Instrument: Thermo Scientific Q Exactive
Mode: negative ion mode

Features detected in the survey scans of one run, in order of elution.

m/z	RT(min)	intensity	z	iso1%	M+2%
165.020	1.05	9.9e4	-	-	-
498.930	1.09	1.8e5	-	-	-
145.971	1.09	5.5e4	-	-	-
671.107	1.11	2.4e5	-	-	-
119.077	1.11	9.4e4	-	-	-
735.119	1.11	8.9e4	-	-	-
207.945	1.12	1.7e5	-	-	-
676.107	1.12	1.4e5	-	-	-
225.994	1.12	8.8e4	-	-	-
434.006	1.12	7.8e4	-	-	-
674.129	1.12	6.0e4	-	-	-
598.130	1.13	3.9e5	1	25	18
135.045	1.13	2.9e5	-	-	-
150.009	1.13	2.3e5	-	-	-
74.990	1.13	2.3e5	-	-	-
151.006	1.13	1.5e5	-	-	-
621.110	1.13	1.3e5	-	-	-
600.110	1.13	1.2e5	-	-	-
183.984	1.13	1.1e5	-	-	-
393.277	1.13	1.1e5	-	-	-
423.074	1.13	9.3e4	-	-	-
226.062	1.13	9.1e4	-	-	-
292.923	1.13	8.0e4	-	-	-
237.950	1.13	8.0e4	-	-	-
319.953	1.13	7.8e4	-	-	-
595.155	1.13	6.0e4	-	-	-
389.077	1.14	4.6e5	-	-	-
433.066	1.14	4.2e5	-	-	-
489.277	1.14	4.0e5	1	27	-
205.160	1.14	4.0e5	1	15	-
607.094	1.14	3.8e5	1	23	-
389.539	1.14	3.6e5	1	23	-
543.082	1.14	3.4e5	-	-	-
521.082	1.14	2.8e5	1	38	-
602.088	1.14	2.8e5	1	41	-
373.100	1.14	2.6e5	-	-	-
526.090	1.14	2.5e5	-	-	-
415.306	1.14	2.0e5	-	-	-
413.291	1.14	1.9e5	-	-	-
434.275	1.14	1.5e5	-	-	-
349.055	1.14	1.5e5	-	-	-
451.151	1.14	1.5e5	-	-	-
443.247	1.14	1.4e5	-	-	-
507.030	1.14	1.4e5	-	-	-
357.014	1.14	1.3e5	-	-	-
461.291	1.14	1.3e5	-	-	-
249.956	1.14	1.3e5	-	-	-
463.095	1.14	1.3e5	-	-	-
445.084	1.14	1.2e5	-	-	-
461.348	1.14	1.1e5	-	-	-
403.307	1.14	1.1e5	-	-	-
317.072	1.14	1.0e5	-	-	-
698.286	1.14	9.1e4	-	-	-
436.272	1.14	8.7e4	-	-	-
521.137	1.14	8.6e4	-	-	-
372.275	1.14	7.6e4	-	-	-
507.085	1.14	7.3e4	-	-	-
289.948	1.14	6.9e4	-	-	-
361.187	1.15	4.9e5	-	-	-
376.074	1.15	4.7e5	-	-	-
528.070	1.15	4.6e5	1	37	28
452.072	1.15	3.8e5	1	21	-
389.046	1.15	3.8e5	1	23	-
479.069	1.15	3.7e5	-	-	-
420.297	1.15	2.9e5	-	-	-
301.166	1.15	2.8e5	-	-	-
493.085	1.15	2.0e5	-	-	-
247.170	1.15	1.8e5	-	-	-
436.291	1.15	1.6e5	-	-	-
433.012	1.15	1.6e5	-	-	-
167.020	1.15	1.6e5	-	-	-
221.155	1.15	1.5e5	-	-	-
557.097	1.15	1.2e5	-	-	-
449.043	1.15	1.2e5	-	-	-
92.022	1.15	1.1e5	-	-	-
390.075	1.15	1.1e5	-	-	-
435.063	1.15	9.8e4	-	-	-
376.271	1.15	9.5e4	-	-	-
404.150	1.15	9.2e4	-	-	-
200.023	1.15	8.3e4	-	-	-
449.097	1.15	6.1e4	-	-	-
265.148	1.16	3.7e5	-	-	-
265.075	1.16	1.5e5	-	-	-
344.979	1.16	1.5e5	-	-	-
375.025	1.16	1.4e5	-	-	-
429.073	1.16	1.4e5	-	-	-
340.968	1.16	1.3e5	-	-	-
101.981	1.16	1.3e5	-	-	-
91.957	1.16	1.0e5	-	-	-
285.065	1.16	9.0e4	-	-	-
167.837	1.16	5.7e4	-	-	-
463.328	1.17	5.0e5	1	31	-
476.192	1.17	4.7e5	1	28	-
378.053	1.17	3.9e5	-	-	-
389.042	1.17	2.9e5	1	30	-
259.064	1.17	2.7e5	-	-	-
389.535	1.17	2.3e5	-	-	-
249.149	1.17	1.9e5	-	-	-
300.080	1.17	1.7e5	-	-	-
466.302	1.17	1.7e5	-	-	-
448.174	1.17	1.7e5	-	-	-
362.970	1.17	1.7e5	-	-	-
514.018	1.17	1.6e5	-	-	-
444.406	1.17	1.6e5	-	-	-
316.057	1.17	1.5e5	-	-	-
406.244	1.17	1.3e5	-	-	-
275.036	1.17	1.3e5	-	-	-
459.202	1.17	1.1e5	-	-	-
449.173	1.17	1.0e5	-	-	-
243.069	1.17	9.8e4	-	-	-
391.074	1.17	8.5e4	-	-	-
317.054	1.17	8.4e4	-	-	-
375.079	1.17	8.4e4	-	-	-
415.057	1.17	8.3e4	-	-	-
318.980	1.17	6.8e4	-	-	-
294.982	1.18	4.7e5	-	-	-
302.055	1.18	2.6e5	-	-	-
445.199	1.18	2.3e5	-	-	-
312.973	1.18	1.9e5	-	-	-
268.983	1.18	1.7e5	-	-	-
216.880	1.18	1.5e5	-	-	-
341.004	1.18	1.2e5	-	-	-
230.986	1.18	1.1e5	-	-	-
405.286	1.18	1.1e5	-	-	-
430.015	1.18	1.0e5	-	-	-
391.056	1.18	7.9e4	-	-	-
315.137	1.19	2.7e5	-	-	-
165.020	1.19	1.3e5	-	-	-
376.115	1.19	8.2e4	-	-	-
483.169	1.20	2.3e5	-	-	-
273.127	1.20	1.9e5	-	-	-
218.986	1.20	1.9e5	-	-	-
217.976	1.20	1.4e5	-	-	-
243.053	1.20	1.3e5	-	-	-
359.187	1.20	1.2e5	-	-	-
252.930	1.20	1.1e5	-	-	-
311.295	1.20	1.0e5	-	-	-
301.077	1.20	9.6e4	-	-	-
309.280	1.21	3.7e5	-	-	-
613.541	1.21	2.3e5	-	-	-
313.119	1.21	2.2e5	-	-	-
158.061	1.21	1.7e5	-	-	-
262.976	1.21	1.7e5	-	-	-
362.162	1.21	1.3e5	-	-	-
409.236	1.21	1.3e5	-	-	-
377.004	1.21	1.1e5	-	-	-
337.236	1.22	3.4e5	-	-	-
301.006	1.22	3.3e5	-	-	-
162.056	1.22	1.7e5	-	-	-
243.036	1.22	1.7e5	-	-	-
226.007	1.22	1.0e5	-	-	-
277.217	1.22	4.1e5	-	-	-
226.062	1.22	3.6e5	-	-	-
341.270	1.22	2.8e5	-	-	-
135.045	1.22	2.6e5	-	-	-
361.182	1.22	2.6e5	-	-	-
168.989	1.22	2.5e5	-	-	-
212.979	1.22	1.7e5	-	-	-
187.007	1.22	1.6e5	-	-	-
356.171	1.22	1.5e5	-	-	-
452.172	1.22	1.3e5	-	-	-
271.228	1.23	4.7e5	-	-	-
239.129	1.23	4.6e5	-	-	-
578.346	1.23	4.0e5	-	-	-
299.259	1.23	3.8e5	-	-	-
288.619	1.23	3.7e5	-	-	-
224.166	1.23	3.3e5	-	-	-
282.153	1.23	3.2e5	-	-	-
183.004	1.23	3.2e5	-	-	-
273.186	1.23	2.9e5	-	-	-
279.614	1.23	2.8e5	-	-	-
241.145	1.23	2.7e5	-	-	-
213.150	1.23	2.7e5	-	-	-
257.176	1.23	2.6e5	-	-	-
322.184	1.23	2.5e5	-	-	-
286.622	1.23	2.5e5	-	-	-
313.238	1.23	2.4e5	-	-	-
580.361	1.23	2.3e5	-	-	-
270.207	1.23	2.0e5	-	-	-
193.123	1.23	1.9e5	-	-	-
287.612	1.23	1.8e5	-	-	-
209.155	1.23	1.8e5	-	-	-
227.165	1.23	1.7e5	-	-	-
285.207	1.23	1.7e5	-	-	-
285.134	1.23	1.7e5	-	-	-
257.139	1.23	1.6e5	-	-	-
215.165	1.23	1.6e5	-	-	-
277.144	1.23	1.4e5	-	-	-
215.129	1.23	1.3e5	-	-	-
165.056	1.23	1.1e5	-	-	-
160.935	1.23	1.0e5	-	-	-
207.139	1.23	7.8e4	-	-	-
167.108	1.23	7.8e4	-	-	-
159.066	1.24	5.0e5	-	-	-
512.268	1.24	4.7e5	1	27	-
211.097	1.24	4.4e5	-	-	-
158.939	1.24	3.6e5	-	-	-
116.929	1.24	3.0e5	-	-	-
314.975	1.24	2.8e5	-	-	-
202.091	1.24	2.6e5	-	-	-
